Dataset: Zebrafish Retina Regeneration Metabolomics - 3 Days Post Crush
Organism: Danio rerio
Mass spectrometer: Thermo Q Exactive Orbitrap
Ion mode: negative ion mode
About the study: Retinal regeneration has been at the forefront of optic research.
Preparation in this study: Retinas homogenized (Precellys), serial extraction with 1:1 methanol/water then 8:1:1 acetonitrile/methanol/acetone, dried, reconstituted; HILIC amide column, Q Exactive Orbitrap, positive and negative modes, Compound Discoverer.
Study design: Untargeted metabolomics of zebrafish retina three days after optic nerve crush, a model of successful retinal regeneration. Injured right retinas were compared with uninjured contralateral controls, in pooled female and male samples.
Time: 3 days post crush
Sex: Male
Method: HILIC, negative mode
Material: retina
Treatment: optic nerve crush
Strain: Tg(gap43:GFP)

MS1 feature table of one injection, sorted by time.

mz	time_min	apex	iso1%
141.020	0.15	7.5e4	-
166.014	0.18	1.4e5	-
136.891	0.20	7.0e5	-
134.046	0.24	7.3e5	-
158.942	0.24	3.3e5	-
136.891	0.29	8.4e5	-
147.029	0.29	3.9e5	-
133.076	0.29	3.7e5	-
161.942	0.29	7.6e4	-
330.157	0.29	6.9e4	-
175.124	0.31	2.9e5	-
529.464	0.31	1.0e5	-
356.172	0.31	7.6e4	-
132.923	0.34	5.7e5	-
166.014	0.34	1.6e5	-
135.030	0.36	7.0e4	-
116.941	0.39	7.2e4	-
132.923	0.43	6.1e5	-
158.942	0.45	2.6e5	-
331.150	0.45	7.4e4	-
136.891	0.50	7.1e5	-
161.943	0.52	6.9e4	-
86.006	0.53	5.3e5	-
148.952	0.53	4.8e5	-
98.948	0.53	3.0e5	-
211.018	0.55	1.0e6	-
117.932	0.55	8.4e4	-
214.077	0.57	5.2e5	-
239.068	0.57	2.7e5	-
116.930	0.57	2.7e5	-
352.214	0.57	1.2e5	-
229.089	0.57	9.0e4	-
115.020	0.59	1.4e6	4
114.023	0.59	3.7e5	-
209.085	0.59	2.7e5	-
155.874	0.59	1.4e5	-
172.940	0.60	5.8e5	-
339.201	0.62	5.9e5	-
213.964	0.62	5.7e5	-
187.007	0.62	1.3e5	-
233.013	0.62	1.2e5	-
213.015	0.64	1.2e6	-
297.154	0.64	1.0e6	-
118.903	0.64	5.7e5	-
180.869	0.64	2.8e5	-
68.994	0.64	2.7e5	-
313.079	0.66	2.3e5	-
374.246	0.67	9.2e5	-
434.267	0.67	8.0e5	-
194.988	0.67	7.4e5	-
152.977	0.67	6.6e5	-
341.967	0.67	5.0e5	-
69.998	0.67	3.4e5	-
236.096	0.67	2.1e5	-
297.107	0.69	1.4e6	15
393.279	0.69	1.2e6	-
365.247	0.69	9.1e5	-
128.948	0.69	4.6e5	-
395.276	0.69	4.5e5	-
181.991	0.69	3.7e5	-
367.244	0.69	3.5e5	-
204.062	0.69	3.1e5	-
197.118	0.69	3.1e5	-
198.002	0.69	3.1e5	-
410.223	0.69	2.9e5	-
261.150	0.69	2.7e5	-
291.200	0.69	2.1e5	-
240.060	0.69	1.6e5	-
276.125	0.71	1.3e6	16
197.061	0.71	1.2e6	-
279.234	0.71	1.0e6	-
165.979	0.71	8.8e5	-
225.062	0.71	8.3e5	-
363.211	0.71	7.3e5	-
297.048	0.71	7.0e5	-
423.222	0.71	6.4e5	-
211.098	0.71	6.4e5	15
266.104	0.71	5.3e5	-
329.249	0.71	4.6e5	-
393.338	0.71	4.4e5	-
239.129	0.71	4.3e5	-
284.340	0.71	3.9e5	-
221.118	0.71	3.8e5	-
269.249	0.71	3.8e5	-
277.185	0.71	3.4e5	-
204.064	0.71	3.2e5	-
409.237	0.71	3.0e5	-
379.253	0.71	3.0e5	-
377.237	0.71	2.9e5	-
473.219	0.71	2.9e5	-
295.337	0.71	2.5e5	-
166.040	0.71	2.5e5	-
332.151	0.71	2.3e5	-
167.035	0.71	1.7e5	-
163.028	0.71	1.7e5	-
305.216	0.71	1.4e5	-
180.066	0.73	9.0e5	-
218.077	0.73	8.7e5	-
119.975	0.73	7.8e5	-
253.218	0.73	7.0e5	-
218.088	0.73	5.5e5	-
379.116	0.73	5.5e5	-
158.061	0.73	5.2e5	-
132.923	0.73	5.2e5	-
227.202	0.73	4.8e5	-
262.109	0.73	4.8e5	-
138.019	0.73	4.5e5	-
218.075	0.73	4.0e5	-
163.076	0.73	3.5e5	-
145.052	0.73	3.4e5	-
207.103	0.73	2.9e5	-
245.155	0.73	2.2e5	-
246.078	0.73	2.1e5	-
289.993	0.73	1.9e5	-
241.218	0.73	1.4e5	-
235.134	0.73	1.3e5	-
269.140	0.73	1.2e5	-
150.889	0.73	1.1e5	-
245.119	0.73	9.3e4	-
164.071	0.73	9.1e4	-
261.114	0.73	8.6e4	-
323.187	0.73	8.1e4	-
241.039	0.74	1.1e6	-
220.087	0.74	7.1e5	-
169.087	0.74	6.5e5	-
181.087	0.74	5.1e5	-
165.055	0.74	4.5e5	-
205.123	0.74	3.6e5	-
135.044	0.74	3.5e5	-
279.124	0.74	3.2e5	-
197.082	0.74	3.2e5	-
125.060	0.74	3.0e5	-
224.028	0.74	2.8e5	-
205.087	0.74	2.6e5	-
195.066	0.74	2.5e5	-
153.055	0.74	2.4e5	-
151.076	0.74	2.4e5	-
263.130	0.74	2.4e5	-
133.065	0.74	2.3e5	-
191.107	0.74	2.1e5	-
177.092	0.74	2.0e5	-
109.029	0.74	1.9e5	-
325.166	0.74	1.9e5	-
209.082	0.74	1.9e5	-
123.044	0.74	1.9e5	-
209.057	0.74	1.8e5	-
273.135	0.74	1.8e5	-
331.141	0.74	1.2e5	-
271.119	0.74	1.2e5	-
299.151	0.74	1.1e5	-
343.229	0.76	4.3e5	-
155.071	0.76	4.1e5	-
139.039	0.76	3.9e5	-
169.050	0.76	3.9e5	-
172.040	0.76	2.9e5	-
137.060	0.76	2.6e5	-
218.089	0.76	2.2e5	-
201.077	0.76	2.1e5	-
285.135	0.76	2.1e5	-
195.102	0.76	2.0e5	-
225.113	0.76	2.0e5	-
276.088	0.76	1.7e5	-
171.020	0.76	1.4e5	-
259.119	0.76	1.4e5	-
257.104	0.76	1.2e5	-
217.072	0.76	1.1e5	-
283.156	0.76	1.0e5	-
215.093	0.76	9.1e4	-
281.141	0.76	8.8e4	-
308.070	0.78	7.3e5	-
239.093	0.78	7.2e5	-
171.012	0.78	6.6e5	-
183.066	0.78	5.9e5	-
219.103	0.78	4.1e5	-
165.092	0.78	3.8e5	-
330.076	0.78	3.2e5	-
314.351	0.78	2.6e5	-
99.044	0.78	2.6e5	-
248.093	0.78	2.0e5	-
312.990	0.78	1.9e5	-
139.076	0.78	1.9e5	-
171.066	0.78	1.6e5	-
297.244	0.78	1.4e5	-
112.014	0.78	1.2e5	-
78.985	0.78	1.2e5	-
235.098	0.78	1.1e5	-
344.115	0.78	1.1e5	-
213.077	0.78	1.0e5	-
341.161	0.78	9.9e4	-
277.109	0.78	8.6e4	-
115.003	0.80	1.2e6	-
165.029	0.80	1.2e6	-
137.024	0.80	1.1e6	-
196.025	0.80	7.7e5	-
292.947	0.80	7.5e5	-
310.903	0.80	6.5e5	-
199.134	0.80	6.4e5	-
359.224	0.80	5.9e5	-
233.924	0.80	5.6e5	-
167.071	0.80	4.7e5	-
130.943	0.80	4.7e5	-
292.892	0.80	4.6e5	-
234.922	0.80	4.6e5	-
341.213	0.80	4.5e5	-
223.098	0.80	4.4e5	-
147.029	0.80	4.1e5	-
178.020	0.80	3.9e5	-
245.103	0.80	3.4e5	-
213.150	0.80	3.3e5	-
351.222	0.80	3.1e5	-
130.956	0.80	3.0e5	-
141.055	0.80	2.9e5	-
185.082	0.80	2.9e5	-
193.087	0.80	2.7e5	-
247.134	0.80	2.7e5	-
216.034	0.80	2.7e5	-
329.153	0.80	2.5e5	-
277.085	0.80	2.3e5	-
125.024	0.80	2.2e5	-
241.108	0.80	2.0e5	-
227.093	0.80	2.0e5	-
311.224	0.80	1.9e5	-
299.114	0.80	1.9e5	-
223.134	0.80	1.8e5	-
181.050	0.80	1.8e5	-
269.213	0.80	1.6e5	-
317.161	0.80	1.6e5	-
301.130	0.80	1.5e5	-
167.107	0.80	1.4e5	-
265.145	0.80	1.3e5	-
277.182	0.80	1.3e5	-
327.182	0.80	1.3e5	-
177.055	0.80	1.1e5	-
236.972	0.80	1.0e5	-
179.071	0.81	9.2e5	-
262.073	0.81	6.1e5	-
311.187	0.81	6.0e5	-
113.060	0.81	5.3e5	-
201.113	0.81	2.0e5	-
255.088	0.81	1.7e5	-
249.114	0.81	1.5e5	-
142.943	0.81	6.9e4	-
153.091	0.83	6.2e5	-
120.019	0.83	3.8e5	-
309.172	0.83	3.0e5	-
236.106	0.83	2.7e5	-
185.118	0.83	2.6e5	-
320.099	0.83	2.1e5	-
253.145	0.83	1.9e5	-
216.880	0.83	1.6e5	-
221.155	0.83	1.6e5	-
281.079	0.83	1.5e5	-
302.089	0.83	1.1e5	-
177.913	0.83	7.9e4	-
304.104	0.83	7.9e4	-
199.025	0.85	1.2e6	-
167.020	0.85	1.1e6	-
162.913	0.85	6.5e5	12
129.996	0.85	5.7e5	-
290.970	0.85	4.5e5	-
155.107	0.85	3.7e5	-
183.102	0.85	3.5e5	-
227.041	0.85	3.0e5	-
192.992	0.85	2.8e5	-
99.008	0.85	2.7e5	-
159.919	0.85	2.6e5	-
373.203	0.85	2.3e5	-
102.001	0.85	2.3e5	-
249.150	0.85	2.2e5	-
436.199	0.85	2.2e5	-
163.911	0.85	1.9e5	-
210.883	0.85	1.8e5	-
96.008	0.85	1.5e5	-
227.129	0.85	1.3e5	-
277.145	0.85	1.2e5	-
190.051	0.85	1.2e5	-
177.908	0.85	1.1e5	-
213.113	0.85	9.5e4	-
154.087	0.85	9.4e4	-
376.126	0.85	9.4e4	-
400.162	0.85	7.5e4	-
190.859	0.85	7.5e4	-
201.906	0.87	1.1e6	-
221.082	0.87	6.3e5	-
209.118	0.87	4.3e5	-
375.219	0.87	3.1e5	39
331.029	0.87	2.5e5	-
438.214	0.87	2.1e5	-
195.935	0.87	1.4e5	-
349.203	0.87	1.0e5	-
173.081	0.87	9.6e4	-
156.963	0.87	9.3e4	-
160.937	0.88	1.1e6	-
243.900	0.88	8.2e5	-
127.039	0.88	6.3e5	-
244.898	0.88	5.1e5	-
125.035	0.88	3.6e5	-
245.895	0.88	3.0e5	-
143.991	0.88	2.6e5	-
187.134	0.88	2.6e5	-
454.209	0.88	2.6e5	-
391.214	0.88	2.5e5	-
231.944	0.88	2.5e5	-
263.114	0.88	2.0e5	-
329.234	0.88	1.9e5	-
343.177	0.88	1.7e5	-
217.878	0.88	1.3e5	-
389.198	0.88	1.2e5	-
96.959	0.88	9.3e4	-
325.203	0.88	7.4e4	-
470.204	0.88	7.2e4	-
380.278	0.88	6.9e4	-
157.086	0.90	7.2e5	-
225.008	0.90	3.1e5	-
218.013	0.90	2.9e5	-
263.024	0.90	2.6e5	-
237.113	0.90	2.2e5	-
149.024	0.90	1.9e5	-
202.906	0.90	1.4e5	-
127.001	0.90	1.2e5	-
286.884	0.90	1.1e5	-
193.098	0.90	9.6e4	-
198.904	0.90	8.9e4	-
91.029	0.90	6.8e4	-
179.035	0.92	7.3e5	-
173.118	0.92	5.2e5	-
266.054	0.92	4.1e5	-
243.917	0.92	2.2e5	-
199.097	0.92	2.1e5	-
125.096	0.92	1.8e5	-
253.109	0.92	8.8e4	-
315.146	0.92	7.8e4	-
200.986	0.92	7.6e4	-
275.151	0.92	6.7e4	-
282.011	0.94	8.0e5	13
264.000	0.94	7.6e5	-
245.990	0.94	6.0e5	-
229.113	0.94	5.5e5	-
99.008	0.94	4.6e5	-
106.040	0.94	4.5e5	-
258.865	0.94	2.2e5	-
159.066	0.94	2.0e5	-
127.003	0.94	1.5e5	-
143.034	0.94	1.3e5	-
456.225	0.94	1.1e5	-
287.151	0.94	9.9e4	-
83.013	0.94	9.0e4	-
213.077	0.94	8.9e4	-
153.868	0.94	8.3e4	-
237.077	0.94	7.3e4	-
112.003	0.94	7.1e4	-
248.005	0.95	9.3e5	-
111.008	0.95	8.5e5	-
175.024	0.95	7.1e5	-
95.024	0.95	7.1e5	-
80.916	0.95	6.6e5	-
114.019	0.95	6.5e5	-
78.918	0.95	6.0e5	-
85.028	0.95	5.6e5	-
294.048	0.95	5.5e5	-
101.023	0.95	3.9e5	-
180.842	0.95	3.8e5	-
303.146	0.95	3.2e5	-
178.844	0.95	3.0e5	-
247.119	0.95	2.9e5	-
157.014	0.95	2.2e5	-
267.028	0.95	2.1e5	-
173.009	0.95	2.0e5	-
165.894	0.95	1.9e5	-
163.896	0.95	1.9e5	-
187.061	0.95	1.6e5	-
171.029	0.95	1.5e5	-
131.034	0.95	9.0e4	-
173.045	0.95	8.6e4	-
122.024	0.95	7.6e4	-
180.066	0.97	8.8e5	-
238.997	0.97	7.1e5	-
135.894	0.97	6.0e5	-
203.020	0.97	5.5e5	-
132.899	0.97	3.1e5	-
240.994	0.97	2.4e5	-
360.131	0.97	1.9e5	-
194.906	0.99	1.1e6	-
119.946	0.99	1.0e6	-
271.023	0.99	5.0e5	-
137.891	0.99	4.6e5	-
121.943	0.99	3.3e5	-
121.040	0.99	2.9e5	-
139.944	0.99	2.6e5	-
154.062	0.99	2.5e5	-
184.934	0.99	1.9e5	-
163.840	0.99	1.5e5	-
150.889	0.99	1.3e5	-
165.837	0.99	1.2e5	-
374.329	0.99	1.0e5	-
320.063	0.99	8.0e4	-
529.464	0.99	6.5e4	-
217.992	1.00	1.4e5	-
204.924	1.00	9.8e4	-
115.006	1.02	8.0e4	-
